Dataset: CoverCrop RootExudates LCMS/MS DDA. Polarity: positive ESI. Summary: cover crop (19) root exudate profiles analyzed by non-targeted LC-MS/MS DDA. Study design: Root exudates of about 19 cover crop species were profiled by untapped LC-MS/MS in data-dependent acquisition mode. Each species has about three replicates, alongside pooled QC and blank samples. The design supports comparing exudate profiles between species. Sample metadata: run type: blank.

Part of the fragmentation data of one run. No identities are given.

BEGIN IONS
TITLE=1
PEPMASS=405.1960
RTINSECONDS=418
123.0831 8
159.1195 8
177.1258 9
192.2247 10
203.1011 7
221.0749 8
231.1065 8
254.1221 10
261.1541 7
317.1908 10
317.2137 100
318.2141 16
343.2298 26
347.1861 17
361.2423 7
387.1900 7
387.2152 34
387.2342 16
END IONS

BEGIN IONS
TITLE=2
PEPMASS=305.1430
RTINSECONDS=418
81.0710 54
95.0385 58
119.0867 67
137.0960 94
161.0977 81
161.1336 64
163.1082 59
173.1338 70
185.1447 100
190.0164 67
194.1056 55
203.0938 59
205.0522 70
215.1442 62
217.1672 67
261.1523 100
265.1892 71
288.2762 55
END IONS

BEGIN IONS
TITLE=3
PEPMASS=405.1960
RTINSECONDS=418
123.0414 15
177.1293 14
183.7795 13
193.1217 12
217.1199 11
261.1449 12
317.2081 100
318.2055 16
318.2237 15
343.2218 22
344.2263 13
347.1814 25
359.2289 33
365.1860 12
387.2103 29
387.2300 31
387.3054 16
388.1904 12
END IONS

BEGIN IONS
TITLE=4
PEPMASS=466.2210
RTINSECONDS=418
123.0422 44
181.0872 79
183.0649 59
195.0941 46
223.0925 48
237.1131 48
295.1451 50
295.1640 76
335.1862 100
END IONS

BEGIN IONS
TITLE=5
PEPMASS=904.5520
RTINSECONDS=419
121.0662 2
131.0764 2
133.0871 10
165.0915 2
165.0993 1
177.1113 3
191.1147 1
209.1159 3
209.1265 1
253.1413 1
253.1546 1
265.1641 1
475.1048 2
887.5219 11
887.5553 3
888.5070 3
888.5370 6
904.5472 100
END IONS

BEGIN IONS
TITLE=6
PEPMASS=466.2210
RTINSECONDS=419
123.0415 87
181.0880 98
195.0954 61
295.1498 93
335.1926 100
407.2444 61
END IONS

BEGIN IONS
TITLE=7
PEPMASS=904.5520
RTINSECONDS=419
89.0605 2
121.0648 2
121.0751 2
131.0668 1
133.0854 6
133.0956 1
165.0906 2
177.1124 3
209.1148 3
235.1346 2
253.1550 2
265.1682 1
309.1947 1
485.2973 1
887.5263 14
888.5196 5
888.5556 3
904.5472 100
END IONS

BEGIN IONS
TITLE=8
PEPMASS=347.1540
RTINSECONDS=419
95.0843 23
145.1011 21
172.0444 18
175.1501 20
177.0723 19
201.1309 32
209.0742 44
209.0893 67
259.1660 89
261.1296 33
271.1339 41
289.0807 20
289.1430 100
290.1542 23
301.1751 27
301.1903 41
306.1745 34
329.1766 53
END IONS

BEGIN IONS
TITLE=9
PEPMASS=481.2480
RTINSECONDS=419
115.0743 29
163.0720 25
193.0808 26
207.0692 34
235.1226 36
235.1402 29
237.1111 36
308.1583 48
309.1714 28
335.1765 26
335.1943 29
349.2050 38
367.2129 38
393.2257 35
393.2614 28
421.2229 37
421.2531 100
423.2359 27
END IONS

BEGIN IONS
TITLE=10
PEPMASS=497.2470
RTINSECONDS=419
137.0572 45
138.0612 36
149.0232 69
179.1022 51
181.0876 93
183.0647 76
207.0710 57
251.0961 100
251.1199 85
253.1081 42
253.1302 40
311.1411 44
313.1554 40
367.1791 43
367.2081 62
409.2130 43
409.2529 42
437.2516 76
END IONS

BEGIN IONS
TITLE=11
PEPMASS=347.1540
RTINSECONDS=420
81.0715 18
97.0683 17
105.0397 19
109.1067 15
161.0984 17
177.0913 15
201.1207 28
202.1311 20
219.1037 19
222.1140 18
259.1663 100
260.9872 21
287.1594 23
289.1394 48
289.1514 24
290.1474 17
301.1799 23
306.1638 18
END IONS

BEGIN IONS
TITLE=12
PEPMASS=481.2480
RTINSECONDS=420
123.0431 15
235.1262 13
267.0995 15
293.1428 14
293.1827 13
323.1804 15
349.2025 18
381.2224 18
393.2149 17
393.2365 18
394.2374 13
407.2376 15
419.2708 13
421.2316 13
421.2670 18
435.2803 13
463.2466 16
481.2420 100
END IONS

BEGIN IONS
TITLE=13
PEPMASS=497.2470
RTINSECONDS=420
109.0712 23
112.1135 40
123.0404 39
181.0854 58
195.1034 20
197.0821 28
229.0522 24
251.0877 24
265.1084 74
265.1438 23
288.1773 26
311.2348 30
323.1806 30
365.1597 21
409.2192 25
437.2474 49
479.2730 25
497.2452 100
END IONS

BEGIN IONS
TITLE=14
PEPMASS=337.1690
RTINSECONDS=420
67.0608 77
79.0567 54
95.0853 59
101.0632 58
119.0819 52
121.0996 65
166.0809 54
201.1600 53
221.1153 60
233.1605 52
235.1304 55
239.1306 69
247.0638 100
250.2029 56
263.1619 86
316.1653 70
319.1922 69
320.1884 58
END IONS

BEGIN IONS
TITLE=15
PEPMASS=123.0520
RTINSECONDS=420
55.0219 9
55.0583 14
67.0518 45
67.0595 15
77.0402 100
79.0559 36
80.0501 22
80.0595 18
81.0666 13
83.0594 22
90.0525 17
91.0584 33
94.0792 14
105.0678 11
107.0492 59
107.0627 21
108.0624 83
109.0611 11
END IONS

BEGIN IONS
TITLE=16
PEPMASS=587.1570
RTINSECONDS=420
129.0556 6
149.0218 22
149.0296 15
157.0492 10
189.0565 17
207.0671 69
211.1050 5
233.0840 7
247.0924 18
247.1053 6
277.0694 8
297.0382 6
355.0825 60
356.0852 8
363.1111 11
395.1166 5
413.1249 100
414.1269 16
END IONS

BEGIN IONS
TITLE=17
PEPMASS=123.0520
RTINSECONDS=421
67.0571 65
77.0384 100
79.0417 8
79.0524 31
81.0315 7
90.0467 8
90.0527 11
91.0572 27
93.0713 19
95.0456 9
95.0799 12
103.0565 9
105.0690 11
105.0782 32
107.0466 28
107.0544 25
108.0493 13
108.0544 44
END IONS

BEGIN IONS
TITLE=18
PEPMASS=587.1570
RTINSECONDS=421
149.0247 29
157.0498 15
189.0578 12
190.0626 5
207.0654 76
233.0872 5
247.0968 15
265.1105 5
277.0759 6
297.0426 10
306.1230 5
339.0872 6
355.0813 67
356.0844 8
395.1135 6
413.1241 100
414.1273 17
541.1649 6
END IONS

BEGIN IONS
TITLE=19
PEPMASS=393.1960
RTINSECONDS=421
125.0606 19
179.0771 19
217.1651 18
221.1158 17
235.1308 42
237.1137 24
243.1231 18
261.1541 26
279.1507 33
289.1815 30
293.1365 20
305.2078 21
319.1888 28
335.1436 23
335.1845 100
335.1976 35
349.2351 17
375.2162 45
END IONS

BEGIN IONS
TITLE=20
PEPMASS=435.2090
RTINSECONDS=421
112.1132 44
193.0857 55
205.0845 49
205.0934 36
263.1231 100
293.1501 35
346.1409 42
347.2149 61
373.2369 44
375.1740 47
375.2056 40
375.2247 40
377.1918 67
377.2297 60
391.2444 45
417.2148 72
417.2335 46
417.2642 53
END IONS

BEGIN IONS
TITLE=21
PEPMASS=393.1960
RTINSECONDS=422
151.0367 30
181.0861 45
188.1103 35
195.0726 45
209.0856 42
221.1595 37
251.1238 32
261.1488 100
277.1394 68
279.1596 59
305.2198 31
333.1992 37
335.1515 41
335.1814 64
353.1542 45
357.1978 31
375.1815 40
375.2180 50
END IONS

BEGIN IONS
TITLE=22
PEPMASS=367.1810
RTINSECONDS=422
104.0242 34
164.0827 29
165.0543 36
183.0666 76
195.0992 35
235.1306 54
235.1393 100
251.1290 34
261.1601 51
279.1527 60
279.1646 47
279.2328 49
293.1689 45
305.2444 54
309.1787 34
349.2281 47
349.2440 30
367.1849 45
END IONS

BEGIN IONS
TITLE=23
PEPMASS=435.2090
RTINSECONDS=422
123.0828 39
139.0832 35
179.1043 45
191.0718 40
193.0848 60
223.0923 57
249.1152 40
263.1263 100
263.1487 35
265.1504 44
276.1782 46
305.1823 49
347.2093 40
347.2341 47
375.2144 72
377.2336 50
389.1855 39
417.2383 71
END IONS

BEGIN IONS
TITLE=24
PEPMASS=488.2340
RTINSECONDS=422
149.0263 81
207.0664 100
265.1092 82
END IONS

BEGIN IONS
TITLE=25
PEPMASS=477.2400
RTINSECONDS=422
89.0611 9
107.0840 5
121.0643 17
133.0835 13
133.0914 8
147.0845 5
177.1114 6
253.1434 4
287.1543 5
322.2036 4
322.2263 4
339.1841 4
375.2020 4
417.2267 16
419.2042 7
433.2514 7
459.2537 5
477.2447 100
END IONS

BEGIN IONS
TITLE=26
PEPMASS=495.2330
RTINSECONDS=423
155.1099 43
193.0854 41
221.1111 55
240.1034 39
251.0896 46
251.1190 58
265.1501 50
279.1266 43
281.1400 51
307.1983 59
350.2106 49
363.2130 61
374.2876 43
393.2934 39
395.2130 41
433.2967 48
435.3593 54
437.2515 100
END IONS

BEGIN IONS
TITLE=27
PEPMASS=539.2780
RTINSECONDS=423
181.0807 6
207.1436 7
211.0913 6
253.1465 7
265.1531 6
279.2016 6
293.1642 6
351.1744 10
367.2037 7
407.1994 6
407.2435 8
409.2752 7
451.2734 9
479.2561 11
487.2588 6
522.1977 6
522.3182 7
539.2728 100
END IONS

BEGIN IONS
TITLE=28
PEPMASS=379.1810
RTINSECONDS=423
83.0952 20
112.9884 19
123.0890 25
161.1361 21
163.0821 20
235.1288 39
278.1104 23
279.1188 23
291.1839 21
291.1966 38
293.1431 21
297.1340 100
305.1683 20
319.1921 26
321.1700 38
321.2027 92
339.1662 27
361.1977 87
END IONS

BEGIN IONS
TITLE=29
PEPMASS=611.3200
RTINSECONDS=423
164.1148 61
207.0711 100
217.1327 50
279.0941 52
337.1623 60
339.1777 53
383.1997 48
398.2283 48
412.1909 56
426.2785 47
453.1115 46
454.1259 68
481.2760 50
513.3111 52
533.2946 73
548.2371 47
551.3408 56
571.0527 59
END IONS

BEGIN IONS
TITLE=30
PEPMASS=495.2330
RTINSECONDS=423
112.1154 44
123.0825 72
133.1081 57
137.1003 57
179.1140 44
222.1550 50
237.1121 48
240.1094 42
247.1261 50
251.1365 100
321.1834 50
353.2225 53
365.1952 65
407.2837 45
418.1669 42
433.2861 80
435.2487 57
477.2507 98
END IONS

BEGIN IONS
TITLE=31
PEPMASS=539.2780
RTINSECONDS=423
123.0442 9
181.0803 8
225.0732 10
253.1115 12
253.1418 9
291.1481 8
311.1850 11
351.2231 8
367.1709 9
391.1800 10
421.2549 9
425.2580 15
479.2690 12
479.2952 11
480.2596 8
493.3522 10
522.3245 10
539.2833 100
END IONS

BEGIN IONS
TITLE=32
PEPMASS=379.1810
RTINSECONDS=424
97.0699 31
112.1163 85
179.0667 28
209.0694 32
238.1079 27
263.1616 42
265.1930 28
291.1865 29
297.1306 33
317.2075 51
321.1798 51
321.2033 39
333.2065 27
339.1990 30
361.1992 32
361.2322 39
362.2121 27
379.1820 100
END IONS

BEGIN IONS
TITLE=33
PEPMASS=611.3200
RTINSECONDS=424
139.1204 6
143.0741 6
149.0272 5
187.1190 6
235.1365 9
365.1552 6
365.1958 5
423.1963 6
423.2346 9
492.1740 8
509.2300 7
523.3061 5
523.3480 11
551.3091 7
558.3900 8
593.3185 7
607.3220 7
611.3181 100
END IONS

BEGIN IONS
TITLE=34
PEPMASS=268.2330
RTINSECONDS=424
69.0695 3
81.0674 4
81.0723 5
83.0846 5
95.0850 18
109.1030 11
168.1763 6
186.1854 100
187.1893 7
END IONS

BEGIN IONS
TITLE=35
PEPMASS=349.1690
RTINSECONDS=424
109.1013 20
121.1014 24
123.0787 29
131.0569 20
151.0761 15
161.1332 14
169.0942 14
181.0603 14
195.1041 14
244.1142 14
261.1856 100
262.1837 13
287.1998 18
291.1367 36
303.1953 80
331.1885 48
332.2062 21
349.1736 33
END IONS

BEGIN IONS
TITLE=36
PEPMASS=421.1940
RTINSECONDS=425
123.0828 46
191.0726 44
193.0866 48
207.0701 30
240.2287 26
240.2475 26
252.1464 21
275.1629 30
307.1592 39
333.2425 39
359.2596 25
361.2034 100
362.2050 26
363.1753 27
363.2094 33
403.2146 22
403.2341 24
403.2563 69
END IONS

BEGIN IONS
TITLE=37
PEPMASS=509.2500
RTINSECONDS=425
121.0658 3
149.0223 10
149.0299 8
161.0611 3
189.0573 4
205.0506 17
207.0644 14
207.0775 6
208.0704 4
237.1223 4
263.0898 22
264.0936 5
265.1076 100
266.1138 7
274.9801 3
309.1657 3
451.2809 3
463.2560 3
END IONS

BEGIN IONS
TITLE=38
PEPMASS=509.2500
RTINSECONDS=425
149.0230 20
161.0610 3
189.0538 4
205.0480 11
205.0567 5
207.0663 24
208.0693 3
245.0453 3
263.0929 31
264.0952 3
265.1069 100
266.1091 6
266.1209 3
285.0766 3
287.0906 5
363.1473 3
449.2793 3
509.2437 6
END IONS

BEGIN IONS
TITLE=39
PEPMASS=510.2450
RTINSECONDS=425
149.0253 10
207.0670 20
264.0966 8
265.1081 100
266.1134 16
END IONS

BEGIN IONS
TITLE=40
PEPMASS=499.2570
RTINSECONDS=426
89.0599 39
121.0645 100
133.0846 22
144.0781 20
144.0861 25
165.0954 37
197.1173 23
207.0683 16
209.1147 17
221.1175 21
227.1245 21
253.1048 19
367.2166 26
369.1589 19
375.1974 20
458.2836 21
481.1712 17
499.2547 35
END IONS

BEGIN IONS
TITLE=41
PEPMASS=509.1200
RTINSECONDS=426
149.0244 31
189.0551 5
205.0511 20
207.0672 24
208.0702 3
245.0464 5
263.0934 48
264.0971 7
265.1075 100
266.1110 10
285.0769 6
287.0971 5
END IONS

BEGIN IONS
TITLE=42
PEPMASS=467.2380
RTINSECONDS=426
140.0870 24
181.0834 45
183.0610 27
221.1159 23
223.0991 26
235.1267 25
237.1106 22
255.1301 25
267.1302 36
277.1429 22
295.1579 85
309.1641 31
313.1617 30
335.1871 100
335.2343 22
349.2004 28
405.2656 35
407.2453 31
END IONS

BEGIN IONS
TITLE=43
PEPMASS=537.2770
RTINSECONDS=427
123.0796 35
181.1105 30
193.0845 35
265.1000 35
265.1094 100
309.1885 43
353.2036 41
363.1915 30
365.1856 45
367.1880 32
404.1879 29
423.2418 41
449.2590 40
449.3017 48
459.2061 29
463.2687 39
477.2917 49
519.2780 32
END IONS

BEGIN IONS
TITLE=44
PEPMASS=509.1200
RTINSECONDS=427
149.0248 28
189.0576 6
205.0495 22
206.0526 3
207.0672 34
208.0718 3
245.0478 8
263.0931 49
264.0946 4
265.1086 100
266.1131 16
285.0727 6
287.0888 2
287.1032 2
451.1016 3
END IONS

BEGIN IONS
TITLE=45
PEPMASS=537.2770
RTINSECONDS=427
97.0663 24
149.0312 41
193.0841 35
237.1144 24
238.1496 42
256.1535 22
265.1091 100
307.1690 33
308.1696 25
333.2061 37
368.7807 38
391.2093 25
409.2291 25
450.2612 29
477.2934 34
479.2604 24
479.2812 36
491.2538 22
END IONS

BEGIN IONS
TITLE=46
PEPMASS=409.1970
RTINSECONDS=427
123.0422 56
123.0838 36
137.0649 36
181.0808 46
181.0898 34
221.1095 36
221.1194 37
235.1109 46
235.1289 42
251.1239 42
277.1451 100
278.1467 35
293.1582 58
349.2015 100
350.2020 50
351.1765 34
351.2164 96
391.2415 36
END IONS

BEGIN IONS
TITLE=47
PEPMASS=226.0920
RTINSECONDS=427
84.9587 4
91.0548 100
92.0590 8
92.0665 3
98.9694 11
99.9710 3
123.0884 7
128.0731 4
138.1299 3
139.0082 6
139.0165 17
141.0685 5
155.0954 4
165.0677 6
170.1158 5
171.1219 3
186.0433 5
209.0530 3
END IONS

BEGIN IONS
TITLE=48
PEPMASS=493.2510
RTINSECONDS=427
119.0330 49
149.0243 45
217.1671 51
251.1180 49
256.8638 48
323.1540 59
361.2721 52
365.2044 53
399.1469 69
405.2339 100
405.2704 77
419.2517 59
435.2258 52
435.2904 46
437.2549 58
447.2523 52
458.3257 71
475.3062 72
END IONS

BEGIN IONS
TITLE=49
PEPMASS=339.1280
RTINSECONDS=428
107.0861 22
111.0449 26
121.0748 27
123.0865 20
133.1025 24
161.0646 21
171.1169 21
181.0815 57
181.0914 45
183.0674 29
207.1392 100
225.1456 24
241.1617 26
250.1096 24
252.1396 26
253.1122 24
265.1817 22
311.1093 20
END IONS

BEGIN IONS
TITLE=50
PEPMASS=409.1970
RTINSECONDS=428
123.0383 31
181.0832 35
181.0937 39
183.0609 69
253.1035 40
255.1189 67
277.1442 100
292.0696 35
293.1796 39
295.1610 34
295.2088 39
347.2493 31
349.2005 48
349.2407 44
350.2043 36
351.2169 99
369.1669 38
391.2436 34
END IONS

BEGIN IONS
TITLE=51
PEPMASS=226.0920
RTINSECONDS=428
67.0566 5
91.0549 100
92.0638 13
98.9633 7
99.9722 9
115.0572 5
135.1172 5
145.0655 6
149.0947 5
149.1228 6
165.0795 7
179.0784 6
180.0918 7
181.1076 7
183.0811 5
185.0758 5
207.0724 6
222.8944 8
END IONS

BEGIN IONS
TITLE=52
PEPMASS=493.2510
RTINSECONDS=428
193.0885 6
195.1067 7
235.1277 7
235.1396 7
251.1354 8
265.1458 8
307.1835 6
321.1717 7
329.1723 8
379.1807 11
405.2568 9
433.2741 7
435.2104 10
435.2422 10
435.2798 11
447.2315 7
475.2739 10
493.2436 100
END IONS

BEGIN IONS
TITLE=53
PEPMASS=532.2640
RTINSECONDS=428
532.2858 100
END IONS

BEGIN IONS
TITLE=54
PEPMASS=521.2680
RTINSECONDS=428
89.0602 10
121.0602 6
121.0668 16
133.0886 7
144.0741 5
209.1190 5
335.1621 7
349.1833 5
352.1502 5
375.1902 5
409.0288 5
427.7923 6
461.2499 5
461.2702 8
462.2687 5
480.1938 5
503.2639 7
521.2744 100
END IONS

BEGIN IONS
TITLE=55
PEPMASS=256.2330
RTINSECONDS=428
70.0687 11
71.0828 4
88.0765 100
102.0881 5
102.0961 12
106.0706 4
119.0863 4
126.9945 6
131.0587 4
133.1012 4
162.1086 3
180.9499 4
183.1100 4
254.2665 6
END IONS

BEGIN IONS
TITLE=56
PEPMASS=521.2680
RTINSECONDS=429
93.0673 10
121.0613 34
121.0685 100
123.0853 11
133.0860 23
144.0733 12
147.0831 17
165.0870 10
165.0980 11
201.0992 11
204.1040 15
261.1346 15
349.1667 17
363.1906 10
407.1743 10
461.2545 35
499.2804 11
503.2743 13
END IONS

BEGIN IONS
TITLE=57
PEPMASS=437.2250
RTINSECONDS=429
137.0582 69
191.1105 49
192.1421 51
207.1044 99
223.0952 55
253.1395 53
279.1318 47
279.1609 70
290.1394 48
349.2047 48
349.2383 100
350.2083 85
355.2188 46
375.2580 46
378.2383 61
419.2268 59
419.2786 52
420.3476 61
END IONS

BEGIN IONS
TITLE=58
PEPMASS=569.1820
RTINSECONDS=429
149.0238 29
181.0875 16
207.0593 26
207.0696 41
211.0960 7
265.1090 100
266.1139 18
305.0985 9
306.1056 7
323.1528 29
337.1821 9
345.1402 12
351.2313 8
358.2148 16
443.7043 7
488.2453 13
495.2745 9
505.2777 9
END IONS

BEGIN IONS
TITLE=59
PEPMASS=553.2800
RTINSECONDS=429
89.0597 59
178.1408 69
179.1118 66
194.0852 47
227.0954 55
251.1263 53
267.1212 65
306.1843 54
307.1523 55
309.1707 97
351.1832 88
353.2032 47
421.2148 51
421.2406 62
493.2803 100
495.2743 49
517.2369 56
535.2888 54
END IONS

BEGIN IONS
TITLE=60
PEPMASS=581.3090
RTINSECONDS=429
112.1077 38
178.0931 33
207.0674 45
207.1069 53
239.0977 41
259.1714 52
273.0604 35
277.1418 55
334.1668 47
349.1926 45
365.1847 42
399.2505 54
423.2287 34
449.2481 38
482.2764 33
520.3350 36
521.2740 42
521.3117 100
END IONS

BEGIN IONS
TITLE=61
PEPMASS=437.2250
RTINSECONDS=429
120.0641 15
137.0678 15
195.0924 17
209.0794 20
235.1322 16
251.1329 21
321.2041 16
349.2033 32
349.2239 21
349.2417 44
365.1965 25
375.2564 17
377.1979 39
377.2365 37
379.2102 24
379.2494 17
391.2443 17
419.2418 100
END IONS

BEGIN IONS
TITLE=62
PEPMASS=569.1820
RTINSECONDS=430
149.0243 24
164.1196 6
195.0990 6
197.1199 6
207.0657 38
207.0756 7
251.1283 6
265.1065 100
305.0963 7
323.1521 18
324.1542 7
324.1662 7
327.1909 10
437.2177 9
453.1230 7
453.2633 6
509.2678 6
535.3093 7
END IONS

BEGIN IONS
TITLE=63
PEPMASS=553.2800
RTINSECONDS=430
86.1052 60
123.0824 51
149.0300 55
156.0822 55
205.0505 68
233.1158 67
251.1009 63
265.1063 55
323.1589 100
325.1535 54
339.1728 63
365.2054 63
381.1890 88
435.8884 61
493.2704 63
495.1998 61
500.3004 63
535.2770 73
END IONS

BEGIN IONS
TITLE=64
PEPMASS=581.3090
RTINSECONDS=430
105.0711 35
235.1436 40
245.1675 58
259.0966 33
267.1192 34
295.1183 48
351.1874 35
409.2151 37
420.2336 48
422.2564 35
441.2434 38
449.2574 33
508.2160 37
521.3147 100
523.3010 32
523.3271 69
563.2161 35
563.3016 44
END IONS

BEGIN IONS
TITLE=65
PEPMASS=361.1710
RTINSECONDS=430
121.0995 27
125.0208 25
160.1368 31
162.0997 28
203.1034 100
203.1173 40
215.1589 29
219.1008 34
221.0884 30
223.0991 76
259.1672 84
273.1769 30
273.1891 36
279.1284 28
285.1382 27
299.1986 90
343.1880 100
361.1659 55
END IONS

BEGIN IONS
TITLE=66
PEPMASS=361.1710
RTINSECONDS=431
81.0700 28
123.0828 66
125.0245 27
165.1171 25
172.9007 23
187.1111 24
203.1047 100
209.2045 29
226.0991 32
231.1164 23
241.1609 35
259.1739 25
273.1421 24
273.1893 94
277.1751 22
299.1852 28
345.2568 22
361.1726 36
END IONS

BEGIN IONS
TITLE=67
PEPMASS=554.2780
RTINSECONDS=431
554.2985 100
END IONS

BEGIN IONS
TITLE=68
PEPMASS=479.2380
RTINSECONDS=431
181.0851 34
216.0921 30
233.1168 46
251.1202 35
265.1112 30
275.1396 32
293.1653 38
307.1517 30
345.1950 32
349.1772 31
391.2295 33
391.2473 44
391.2812 35
392.2570 33
405.2264 44
417.3009 46
419.2436 100
421.2213 39
END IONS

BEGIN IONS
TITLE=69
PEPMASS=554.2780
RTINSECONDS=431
554.2983 100
554.3599 1
END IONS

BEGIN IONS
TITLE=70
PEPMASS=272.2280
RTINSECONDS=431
91.0511 2
100.0766 100
101.0805 4
104.0722 2
105.0802 4
155.0921 3
159.0807 2
163.1189 3
188.1462 2
254.2421 6
254.2542 12
255.2561 4
END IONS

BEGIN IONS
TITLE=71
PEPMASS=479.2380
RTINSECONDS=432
119.0959 38
165.1353 43
193.0857 46
251.1248 44
251.1340 54
265.1109 63
307.1564 83
323.1451 50
323.1822 49
325.1655 54
335.1797 48
347.1829 53
379.2348 61
391.2177 40
419.2445 100
420.2517 70
433.2605 63
461.2549 66
END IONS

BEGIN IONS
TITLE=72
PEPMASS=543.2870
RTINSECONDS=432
121.0663 59
149.0992 27
181.1682 36
193.1211 25
237.1127 38
255.1210 27
265.1147 49
295.1992 26
296.1943 34
297.1648 31
319.1593 38
351.2233 35
371.2455 50
437.3251 29
443.2996 34
483.3188 26
526.2232 44
543.2865 100
END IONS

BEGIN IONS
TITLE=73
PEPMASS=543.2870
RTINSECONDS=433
133.0870 18
175.0848 17
191.1093 23
196.1118 32
197.0873 42
223.0927 17
239.1352 27
255.1099 16
255.1238 19
255.1668 28
256.1673 21
265.1213 18
297.1664 18
371.2090 36
429.2694 26
443.2892 18
443.3087 19
543.2791 100
END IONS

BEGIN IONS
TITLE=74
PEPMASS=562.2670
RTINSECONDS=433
131.0909 22
206.0678 16
251.1403 30
287.1734 22
311.1794 22
375.1988 22
405.2211 15
434.1330 19
466.3102 17
475.2734 28
477.1118 15
477.3012 20
480.1340 30
488.3982 28
503.2534 21
545.2969 49
545.3257 15
562.2646 100
END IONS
